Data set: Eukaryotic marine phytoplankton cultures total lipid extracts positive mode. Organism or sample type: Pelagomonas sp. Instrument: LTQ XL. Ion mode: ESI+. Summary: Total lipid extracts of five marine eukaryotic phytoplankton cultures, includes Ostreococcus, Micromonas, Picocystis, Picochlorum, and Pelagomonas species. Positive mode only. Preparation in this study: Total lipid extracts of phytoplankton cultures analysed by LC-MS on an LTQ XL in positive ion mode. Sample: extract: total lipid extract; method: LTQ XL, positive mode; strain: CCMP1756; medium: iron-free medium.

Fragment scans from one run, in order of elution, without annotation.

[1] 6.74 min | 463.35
127.044:1.14  154.963:2.21  155.946:2.20  171.070:1.07  186.085:1.82  199.041:16.17  215.149:11.12  243.060:3.09  337.172:100.00  338.305:18.85  377.322:30.91  378.325:4.63  391.199:2.92  406.163:1.04

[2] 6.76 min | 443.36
133.058:3.57  165.060:3.23  209.051:2.59  210.132:2.88  291.259:1.59  292.169:4.69  315.158:57.42  316.136:100.00  317.215:9.38  336.205:3.03  396.412:2.48  397.241:22.80  398.264:4.10  425.269:2.18

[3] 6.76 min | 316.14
89.007:16.14  120.947:39.11  122.022:15.75  133.026:98.68  133.987:25.59  165.020:100.00  166.090:61.13  176.999:15.52  178.135:11.52  209.022:75.20  209.997:67.43  227.064:16.50  228.209:10.39  272.113:11.54

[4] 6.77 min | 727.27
287.193:5.54  371.249:4.73  547.315:13.48  561.439:10.45  569.352:5.55  579.359:12.54  621.443:14.05  635.391:100.00  639.457:37.23  657.281:5.91  667.468:7.74  709.353:37.21  710.403:5.94  716.595:4.87

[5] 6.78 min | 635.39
225.185:6.53  249.214:6.62  277.252:6.22  279.107:9.30  289.229:12.55  291.252:6.64  301.209:25.39  339.252:7.98  387.384:6.57  469.375:11.70  487.379:16.13  529.426:17.53  547.248:100.00  617.311:13.64

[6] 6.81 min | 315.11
88.992:12.25  93.017:3.10  120.925:36.43  132.980:64.45  146.982:3.19  163.086:3.95  165.017:100.00  177.085:15.37  191.059:3.56  209.022:92.43  221.164:4.98  227.170:15.67  252.978:4.26  271.158:10.30

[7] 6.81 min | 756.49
221.077:20.02  223.166:11.57  265.124:19.75  273.114:26.61  309.042:20.72  327.235:10.47  371.286:16.50  415.201:21.18  459.225:94.48  460.301:10.64  599.325:100.00  600.425:15.93  721.369:12.30  739.441:28.22

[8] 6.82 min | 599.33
174.788:4.97  177.066:9.11  221.082:5.68  264.989:8.90  283.002:9.23  309.202:12.08  353.028:6.30  371.359:9.42  397.147:11.55  415.037:6.93  459.259:100.00  467.129:3.90  511.316:6.81  555.645:10.85

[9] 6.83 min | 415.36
119.055:43.07  133.042:14.15  229.132:32.42  255.195:12.11  261.282:9.04  276.209:100.00  295.161:15.47  296.165:21.86  313.083:13.35  326.939:10.44  355.331:12.30  369.383:23.62  396.378:12.13  397.236:36.87

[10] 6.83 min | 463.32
155.189:2.45  156.066:1.69  171.045:2.73  186.084:1.68  199.078:18.52  200.129:1.53  215.033:11.40  243.205:3.70  337.192:100.00  338.234:13.37  377.295:31.10  378.295:7.34  391.235:3.22  445.278:1.63

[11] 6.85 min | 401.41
110.901:8.51  128.910:6.97  169.067:7.79  187.020:77.83  188.067:7.73  213.031:9.83  215.093:100.00  239.014:7.59  255.166:46.00  341.146:7.02  368.239:12.07  369.195:15.64  383.328:22.74  386.180:6.97

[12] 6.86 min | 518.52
188.078:4.71  198.047:10.91  306.301:7.98  321.218:100.00  322.198:20.76  331.246:4.95  344.232:8.52  345.221:8.42  461.269:8.22  462.311:23.08  463.308:8.29  476.358:8.76  503.361:11.49  504.311:5.62

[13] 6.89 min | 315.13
88.955:9.84  90.937:2.00  93.058:1.77  120.989:37.96  133.057:68.26  146.973:2.73  163.083:3.84  165.030:100.00  176.996:14.33  209.036:81.45  221.106:4.96  227.116:12.95  252.979:5.05  271.088:12.57

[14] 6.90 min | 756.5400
221.025:11.88  265.159:21.98  273.248:16.41  309.151:13.64  353.193:9.09  371.300:28.61  415.323:23.51  459.216:90.38  460.284:13.00  555.415:9.12  599.342:100.00  600.443:25.46  721.075:21.80  739.401:23.17

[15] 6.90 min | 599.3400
177.115:13.35  221.083:25.71  265.168:28.30  267.166:6.79  273.324:5.91  308.679:3.96  327.127:8.02  335.362:4.47  396.904:4.02  415.355:11.89  448.710:3.94  459.334:100.00  511.305:20.03  555.357:8.84

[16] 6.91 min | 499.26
219.107:4.19  227.101:13.16  255.116:16.64  267.235:5.62  295.222:16.87  305.210:5.81  315.262:2.66  359.245:5.53  383.241:3.70  393.268:3.31  441.208:100.00  442.247:19.85  480.289:4.19  481.237:6.95

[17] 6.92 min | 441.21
169.098:3.17  219.051:6.90  227.144:15.73  228.109:4.74  237.204:2.37  254.988:9.35  273.068:7.86  295.202:28.30  313.186:38.35  314.114:5.56  383.284:100.00  384.310:11.95  423.252:38.11  424.239:8.28

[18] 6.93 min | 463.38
155.008:1.85  156.012:2.16  171.018:2.48  185.990:1.46  199.073:19.60  215.056:13.56  243.136:4.92  337.211:100.00  338.269:15.59  377.200:31.52  378.325:6.96  391.186:4.25  392.216:2.19  463.386:2.68

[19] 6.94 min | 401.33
169.101:11.41  187.027:85.30  188.137:7.84  213.103:12.01  214.198:10.86  215.041:100.00  216.033:9.53  255.176:54.39  296.365:7.53  343.163:8.33  369.226:13.93  382.288:7.62  383.364:11.83  386.195:12.90

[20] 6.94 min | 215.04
68.924:7.10  82.895:8.81  85.110:1.39  111.010:100.00  112.080:4.84  128.962:89.16  130.086:14.76  154.842:4.69  168.858:2.43  173.031:7.33  179.039:22.80  197.228:24.82

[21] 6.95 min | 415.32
118.981:97.85  133.033:12.43  229.110:13.65  276.191:100.00  277.144:8.40  295.200:44.17  296.299:26.32  302.184:23.54  313.040:12.35  327.055:12.71  355.274:9.48  369.240:15.59  383.198:13.95  397.242:29.39

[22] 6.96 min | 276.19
132.960:9.21  147.056:55.42  162.134:7.10  174.903:15.75  191.215:6.10  204.052:5.59  206.096:6.19  207.167:5.90  231.160:48.88  233.231:6.15  246.164:19.37  258.178:22.45  259.316:8.93  261.220:100.00

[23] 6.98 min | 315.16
88.952:9.08  93.072:2.33  121.016:39.14  132.983:64.16  146.927:2.85  163.071:2.92  164.998:100.00  177.026:15.87  191.015:3.26  209.058:84.72  221.120:3.88  227.137:14.20  253.087:6.41  271.132:11.46

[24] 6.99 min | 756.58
221.172:15.93  265.050:22.39  267.167:10.82  273.224:23.06  309.162:17.88  353.217:13.84  371.254:17.20  415.322:18.86  459.232:75.39  460.389:12.35  599.310:100.00  600.273:21.51  721.417:19.68  739.335:29.00

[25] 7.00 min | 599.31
177.117:15.56  221.201:10.41  223.143:7.98  265.216:10.19  267.191:3.60  273.067:8.00  283.234:6.34  309.177:12.05  327.206:5.93  371.119:7.71  415.398:9.90  459.376:100.00  511.589:3.86  581.099:5.37

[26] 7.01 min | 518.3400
187.989:6.50  198.181:9.66  247.141:7.22  306.263:8.72  321.225:100.00  322.256:24.05  344.312:9.22  345.221:9.84  461.247:10.90  462.296:57.23  463.270:19.51  476.311:9.64  503.343:13.84  504.370:6.61

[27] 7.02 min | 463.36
155.085:1.85  155.999:1.94  171.017:1.84  186.038:3.13  199.086:20.34  215.064:11.88  243.164:3.59  337.133:100.00  338.171:14.53  377.237:27.81  378.276:7.21  391.300:4.72  392.227:1.79  405.306:2.15

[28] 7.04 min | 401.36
169.010:8.70  187.113:62.99  213.107:9.35  214.031:8.84  215.156:100.00  216.242:7.56  255.139:36.35  341.312:7.40  343.191:9.06  345.366:8.65  368.203:10.28  369.257:13.13  383.259:7.25  384.431:9.33

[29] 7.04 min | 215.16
69.062:15.65  95.104:3.84  101.009:13.28  110.963:58.15  111.983:4.09  129.059:100.00  129.964:8.95  137.160:1.32  169.007:7.16  179.071:6.58  195.954:4.73  196.899:29.10  199.218:3.27

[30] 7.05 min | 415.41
118.959:100.00  126.961:9.84  132.956:13.81  229.149:9.09  276.187:56.64  277.156:13.44  279.195:8.46  295.133:30.54  296.248:13.23  302.237:11.16  313.178:8.04  369.213:16.05  370.199:11.54  397.218:17.35

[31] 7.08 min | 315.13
88.979:11.16  90.972:2.21  121.032:41.04  132.987:62.99  146.992:2.67  163.040:4.05  165.027:100.00  177.032:17.36  191.068:3.02  209.027:89.55  221.025:5.00  227.146:17.32  252.988:4.18  271.193:12.05

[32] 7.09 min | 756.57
221.049:19.54  265.023:8.39  273.025:18.35  309.170:11.91  353.216:9.66  371.239:16.25  415.385:12.76  459.277:83.64  599.300:100.00  600.315:13.39  721.373:18.98  723.297:8.56  739.216:21.68  740.517:8.75

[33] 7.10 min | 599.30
176.998:12.04  179.042:4.06  221.167:6.96  353.221:21.34  371.210:13.39  397.242:9.73  405.124:8.21  415.416:19.69  423.408:6.38  425.435:3.75  459.322:100.00  493.192:5.25  511.291:7.12  555.071:17.92

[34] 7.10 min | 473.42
173.058:9.07  215.122:3.21  259.162:3.22  305.122:100.00  306.195:10.98  387.261:30.13  388.276:6.85  413.252:3.63  429.393:3.65  440.430:3.07  441.239:4.20  455.267:55.71  456.227:13.13  473.419:9.07

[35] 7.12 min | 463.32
154.990:2.04  155.948:2.55  171.131:1.85  186.082:1.81  199.034:19.41  200.204:1.81  215.076:12.59  243.133:5.63  337.192:100.00  338.272:17.86  377.213:31.69  378.275:7.89  391.290:3.90  405.346:2.10

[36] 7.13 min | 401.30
187.130:75.29  188.163:12.20  215.058:100.00  216.057:14.88  255.192:62.65  256.134:11.47  341.205:14.97  343.175:16.42  345.102:11.79  357.001:10.89  365.268:11.40  369.201:16.88  383.266:17.43  384.306:13.11

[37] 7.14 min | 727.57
221.203:5.41  287.294:5.26  371.308:5.53  547.396:11.83  561.411:9.81  569.354:5.36  579.371:11.41  621.497:13.44  635.364:100.00  636.451:14.83  639.435:23.18  640.548:7.46  709.360:29.35  710.507:11.90

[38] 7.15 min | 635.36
209.186:6.73  251.131:6.35  279.226:11.28  301.321:23.72  307.155:8.24  339.366:12.65  361.294:8.32  451.374:11.42  469.419:27.03  487.499:14.67  529.418:27.20  547.383:100.00  548.380:9.98  617.549:11.10

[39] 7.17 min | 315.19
88.990:10.30  93.070:3.38  120.941:35.74  132.959:74.61  163.168:2.82  165.095:100.00  167.086:3.72  177.006:15.60  191.075:3.65  209.070:90.72  221.046:4.08  227.063:15.77  252.944:3.18  271.178:10.76

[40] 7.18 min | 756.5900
221.163:12.27  265.187:14.62  272.936:11.74  353.253:10.67  371.404:11.68  415.230:12.98  459.277:81.30  460.351:13.53  555.329:12.19  599.288:100.00  600.421:19.64  721.440:30.76  723.467:10.53  739.127:31.84

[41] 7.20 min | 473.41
155.097:1.97  173.174:8.40  215.137:2.95  259.145:2.72  305.132:100.00  306.232:12.24  347.295:1.78  387.227:22.35  388.247:3.77  437.216:2.67  440.136:3.33  441.154:2.76  455.148:34.11  456.271:10.08

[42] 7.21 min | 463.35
155.019:2.37  156.025:2.26  171.046:2.25  185.947:2.53  199.021:20.47  215.107:12.39  243.115:4.97  337.129:100.00  338.190:13.60  377.218:36.94  378.239:7.95  391.276:5.04  392.271:2.01  405.280:2.10

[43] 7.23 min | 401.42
129.004:11.79  168.989:13.64  187.072:87.65  188.033:11.25  214.022:12.02  215.106:100.00  255.198:47.44  341.314:17.71  343.417:13.90  357.399:12.19  369.295:22.19  382.414:14.71  383.236:32.93  384.316:11.26

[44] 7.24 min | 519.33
198.104:12.08  247.026:82.86  275.167:10.37  295.187:35.79  313.187:28.71  321.194:89.65  322.251:20.50  344.258:9.08  354.302:10.10  461.188:51.71  462.264:100.00  463.406:28.93  476.289:9.86  503.325:10.28

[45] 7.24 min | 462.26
247.064:3.62  255.190:2.72  265.150:3.40  305.237:11.61  313.261:34.11  314.255:4.39  403.161:2.85  405.225:100.00  406.293:31.74  432.323:4.21  433.354:3.88  446.116:4.72  447.293:18.66  448.368:6.31

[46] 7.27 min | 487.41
291.313:15.78  292.269:31.10  305.279:70.75  306.171:19.86  321.132:31.03  359.232:49.76  360.194:100.00  361.140:18.65  401.064:14.39  427.336:35.11  429.306:10.46  441.386:16.22  456.200:14.77  469.309:21.24

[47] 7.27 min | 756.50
221.159:18.16  265.073:15.97  273.343:10.32  309.203:19.90  327.239:8.01  371.259:20.03  415.285:12.13  459.347:87.40  599.292:100.00  600.155:17.88  721.341:31.35  723.312:6.54  739.304:45.39  740.447:11.44

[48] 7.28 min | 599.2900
176.987:17.05  221.104:32.93  223.181:8.31  265.107:4.43  273.139:6.43  309.105:17.79  353.137:8.76  371.379:9.31  396.842:4.86  415.321:22.58  423.409:6.75  441.252:8.78  459.279:100.00  555.207:12.51

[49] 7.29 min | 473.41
173.080:5.00  198.226:2.00  305.210:100.00  306.172:14.12  387.205:23.57  388.342:3.40  429.415:2.57  437.353:2.33  440.284:2.24  441.155:2.03  442.212:2.93  455.218:27.59  456.294:7.68  473.407:8.90

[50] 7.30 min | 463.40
155.914:2.38  170.979:2.16  185.948:2.66  199.096:20.41  215.056:13.34  243.141:3.45  337.167:100.00  338.202:17.14  377.237:30.69  378.184:9.20  391.295:3.77  392.270:2.13  405.289:2.16  445.153:2.32

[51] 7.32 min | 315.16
89.008:14.59  92.965:3.27  120.917:36.35  133.077:70.70  147.143:4.14  163.023:3.30  164.999:100.00  176.978:14.37  191.132:2.87  209.069:89.11  221.107:5.93  227.119:13.83  252.988:5.80  271.208:10.15

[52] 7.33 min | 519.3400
198.162:8.70  247.071:100.00  248.052:8.33  275.150:26.64  295.138:49.41  313.204:50.63  321.228:59.77  322.243:13.72  345.353:7.82  354.302:8.21  461.166:80.81  462.263:84.18  463.298:24.49  476.395:8.90

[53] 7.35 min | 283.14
86.990:1.17  88.996:52.98  90.943:1.31  131.083:1.94  132.984:100.00  151.020:1.15  175.098:1.57  177.034:81.59  195.156:16.80  220.980:9.26  239.194:19.90  265.208:8.95

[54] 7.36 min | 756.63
221.091:16.20  265.121:19.40  273.121:23.19  309.175:20.58  353.243:14.03  371.252:18.35  415.286:21.07  459.231:86.43  460.267:16.85  599.324:100.00  600.262:22.11  721.371:27.17  738.799:16.32  739.603:43.97

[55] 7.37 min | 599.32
177.146:14.03  218.890:3.10  221.008:17.75  223.174:3.99  239.264:6.13  264.734:7.57  273.139:11.07  309.256:11.31  327.268:2.83  352.933:4.46  371.320:2.77  415.467:3.43  459.312:100.00  511.425:6.41

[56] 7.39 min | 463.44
154.983:4.03  156.032:2.37  185.975:3.49  199.065:22.73  200.009:2.50  215.036:10.76  243.084:4.23  337.169:100.00  338.175:18.41  377.324:35.42  378.300:8.01  391.367:2.86  427.265:2.21  445.262:3.41

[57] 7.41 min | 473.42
172.961:4.86  259.105:1.74  305.150:100.00  306.156:14.89  347.241:2.39  365.373:1.63  387.175:12.14  413.309:2.01  414.373:1.96  440.303:3.49  441.262:3.52  455.281:30.20  456.359:8.75  459.288:1.76

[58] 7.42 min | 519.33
247.033:85.21  248.116:8.53  273.142:5.10  275.086:33.62  295.222:36.82  313.134:70.31  314.236:9.28  321.240:32.93  322.193:7.53  354.316:5.36  461.213:100.00  462.276:72.51  463.326:10.65  503.292:5.25

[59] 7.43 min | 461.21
247.077:19.10  255.171:13.55  295.180:5.26  305.215:9.53  313.119:100.00  314.237:15.89  333.223:4.18  403.172:7.31  405.251:48.80  406.272:7.05  432.224:3.14  443.264:2.88  446.240:2.66  447.239:6.76

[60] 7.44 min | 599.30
221.198:7.40  355.307:14.93  373.235:18.46  393.273:10.17  395.365:7.18  399.213:8.16  401.394:9.59  411.332:13.17  413.386:9.04  429.459:22.72  507.414:24.85  563.354:17.79  580.456:9.50  581.399:100.00

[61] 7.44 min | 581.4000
209.144:20.83  273.120:18.24  275.225:28.10  355.335:21.79  371.327:23.96  377.443:34.62  409.385:21.73  411.222:71.92  429.248:48.73  461.341:17.09  507.432:24.17  525.324:36.08  562.721:26.64  563.550:100.00

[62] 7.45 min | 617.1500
291.147:6.59  373.355:9.81  391.327:6.17  411.259:6.56  447.152:8.26  507.365:6.74  525.269:13.28  543.455:15.70  581.289:66.94  584.259:13.17  586.268:8.65  598.654:18.71  599.437:100.00  600.481:6.48

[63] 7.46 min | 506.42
174.081:2.15  176.112:3.29  307.306:2.34  331.200:2.17  332.288:1.74  349.299:7.54  371.281:100.00  372.247:25.24  381.221:9.21  450.384:4.26  464.339:20.47  465.384:7.56  488.404:8.53  489.376:4.26

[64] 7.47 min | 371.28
198.106:22.44  199.189:3.20  341.300:2.41  342.195:1.07  343.396:1.36  355.397:23.68  356.308:100.00  357.359:24.95

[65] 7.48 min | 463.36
155.122:3.07  199.016:20.29  215.056:11.34  243.099:6.07  337.129:100.00  338.232:16.67  377.223:32.40  378.193:8.07  391.244:4.21  392.260:3.22  405.261:3.37  430.140:3.14  445.276:6.07  463.367:3.94

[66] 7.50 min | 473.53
228.168:2.88  305.181:100.00  306.271:11.64  347.324:2.03  387.182:9.08  401.125:2.09  412.490:1.93  413.355:3.34  414.346:4.13  440.338:3.32  441.310:2.62  442.412:2.46  455.308:17.87  456.224:6.12

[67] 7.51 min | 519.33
247.027:60.94  248.124:5.29  275.053:45.04  276.138:4.64  293.112:4.15  295.153:26.81  313.139:65.82  314.159:8.85  321.233:23.38  322.217:3.87  461.181:100.00  462.275:50.15  463.351:11.80  503.349:4.41

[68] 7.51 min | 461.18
247.153:14.03  255.137:16.60  294.977:3.30  305.245:6.63  313.134:100.00  314.247:13.00  333.184:6.74  334.199:2.47  403.287:9.66  405.294:32.35  406.363:3.13  443.264:3.53  446.307:3.87  447.332:11.08

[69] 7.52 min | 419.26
148.933:7.22  198.180:6.48  233.032:83.79  234.113:6.60  237.153:3.82  274.861:6.84  276.258:3.11  329.216:3.62  344.311:4.25  359.262:3.35  387.255:100.00  388.308:26.56  400.367:3.51  401.324:6.44

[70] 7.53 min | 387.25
198.165:96.29  199.095:17.02  329.292:58.64  330.294:6.84  343.192:10.49  344.681:13.37  345.404:27.20  354.301:21.17  357.244:100.00  358.229:26.61  369.247:57.32  370.316:17.80  372.277:78.27  373.308:19.62

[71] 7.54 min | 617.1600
283.213:7.53  391.358:7.17  395.285:12.40  411.376:7.28  429.353:6.62  525.350:19.87  543.478:9.06  557.471:6.74  563.477:8.04  581.327:64.31  584.260:13.17  585.392:7.79  598.316:19.31  599.362:100.00

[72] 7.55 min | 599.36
357.376:6.20  367.447:6.00  371.292:10.77  373.405:6.07  401.274:5.47  429.330:5.62  443.408:5.46  458.675:7.38  507.409:7.11  541.479:14.99  563.290:15.70  580.295:8.54  581.465:100.00  585.286:5.64

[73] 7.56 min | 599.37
233.231:7.46  263.222:8.81  355.277:22.84  373.295:29.61  383.233:9.25  395.241:13.61  401.355:7.83  411.379:20.84  425.309:8.29  429.293:37.06  507.380:30.37  563.381:22.42  580.826:24.32  581.481:100.00

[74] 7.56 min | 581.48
247.212:8.48  377.173:16.74  383.369:23.54  385.324:13.57  401.263:11.65  411.214:38.53  427.487:9.99  429.208:15.09  443.307:12.23  489.413:12.61  523.554:10.66  525.246:35.42  562.395:8.95  563.416:100.00

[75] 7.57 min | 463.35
154.993:3.03  171.101:2.64  199.040:23.61  215.113:11.51  243.065:5.97  322.231:2.85  337.158:100.00  338.220:17.60  377.260:29.79  378.233:10.13  391.272:4.59  403.292:3.11  405.250:2.94  445.317:5.77

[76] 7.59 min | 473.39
173.108:2.60  227.088:10.53  228.196:4.13  267.229:4.92  268.182:3.86  305.171:100.00  306.279:14.33  387.305:4.81  413.382:3.36  414.230:3.45  440.352:2.78  454.370:3.19  455.242:15.41  456.330:6.50

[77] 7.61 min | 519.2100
247.042:50.29  248.030:6.27  255.100:4.01  267.157:6.87  275.063:45.17  276.132:4.46  295.120:24.11  313.131:78.32  314.138:9.72  321.341:20.59  322.375:5.54  461.170:100.00  462.245:47.02  463.251:10.53

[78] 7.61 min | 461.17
247.074:15.22  255.030:17.48  265.191:6.57  295.145:2.93  305.240:6.38  313.151:100.00  314.270:15.25  333.173:6.18  334.156:2.64  403.141:11.12  405.304:22.58  432.114:4.09  443.214:2.14  447.435:6.60

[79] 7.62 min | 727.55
221.058:6.39  287.182:6.12  371.378:5.46  547.323:11.90  561.418:10.72  579.441:10.39  621.488:5.89  635.397:100.00  636.382:19.24  638.387:6.56  639.455:26.34  640.486:7.63  709.464:19.98  710.462:8.61

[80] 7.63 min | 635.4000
207.168:7.79  261.204:9.11  279.275:11.92  301.263:22.14  313.160:7.34  323.281:9.95  361.136:6.76  451.299:7.49  469.339:17.48  487.409:20.74  529.431:29.15  547.377:100.00  548.387:10.13  617.407:11.18

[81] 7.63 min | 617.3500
306.277:8.36  334.287:12.08  391.367:10.51  395.223:8.88  411.272:10.24  525.335:27.86  559.721:7.86  563.294:20.24  580.320:8.04  581.383:76.46  584.407:7.20  585.424:11.65  598.894:57.86  599.514:100.00

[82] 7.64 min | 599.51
233.212:12.62  253.064:10.22  319.197:10.24  349.198:12.38  361.315:10.42  377.301:14.61  429.471:22.67  459.919:12.81  507.377:10.92  541.558:10.36  543.256:9.72  563.404:37.30  580.944:12.14  581.572:100.00

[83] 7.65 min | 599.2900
221.228:6.37  355.431:10.27  371.328:6.56  373.296:19.23  395.266:9.39  401.323:8.59  411.360:16.72  427.252:6.20  429.418:28.32  507.323:26.17  563.428:20.06  580.507:15.10  581.442:100.00  582.392:7.48

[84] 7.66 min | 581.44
277.242:12.88  312.299:10.80  355.371:13.02  373.313:11.49  383.359:19.24  393.283:15.20  411.273:68.21  425.411:25.37  429.343:33.81  507.603:12.45  523.570:11.18  525.425:41.09  553.285:19.58  563.467:100.00

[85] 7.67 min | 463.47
199.077:22.41  215.121:8.59  243.207:6.16  337.158:100.00  338.239:14.60  358.300:5.23  377.157:33.11  378.203:11.02  391.325:5.00  403.338:4.02  405.342:3.95  430.246:4.92  444.359:5.50  445.248:8.12

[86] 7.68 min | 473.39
227.087:19.97  228.101:11.98  267.294:8.25  268.185:10.44  269.076:3.21  305.160:100.00  306.154:12.30  387.170:5.95  413.193:4.16  414.279:5.21  437.298:3.58  440.240:3.27  455.144:19.89  456.210:8.45

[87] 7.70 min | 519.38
247.054:48.02  248.071:4.88  267.021:6.39  275.143:48.51  276.103:4.84  295.109:28.20  313.187:77.15  314.241:9.44  321.214:19.52  461.180:100.00  462.269:58.59  463.313:14.45  476.411:4.71  503.507:4.55

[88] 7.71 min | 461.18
247.052:16.36  255.100:12.49  265.258:4.55  275.205:1.83  295.241:2.54  305.226:6.70  313.211:100.00  314.301:11.18  333.159:3.50  403.258:11.68  405.248:33.59  432.344:4.00  444.383:2.72  447.296:9.52

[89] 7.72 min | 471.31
191.078:3.71  227.066:100.00  228.108:8.84  267.177:60.50  268.175:7.82  285.215:3.57  411.309:2.44  413.216:13.90  414.294:2.32  439.199:7.24  440.272:2.70  452.468:3.88  453.211:9.41  454.198:2.77

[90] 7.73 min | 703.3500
371.271:27.76  389.320:10.82  427.364:15.39  445.314:10.28  523.333:9.58  529.471:9.75  545.480:24.65  579.454:38.33  597.416:81.49  611.320:23.45  615.339:36.13  647.418:27.29  667.368:38.53  685.394:100.00

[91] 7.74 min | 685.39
261.273:9.04  319.352:12.87  371.147:8.33  377.185:22.53  427.394:8.48  445.488:14.17  513.098:7.67  517.497:16.35  579.485:16.37  593.480:17.26  597.428:100.00  649.571:19.59  666.877:27.71  667.515:91.65
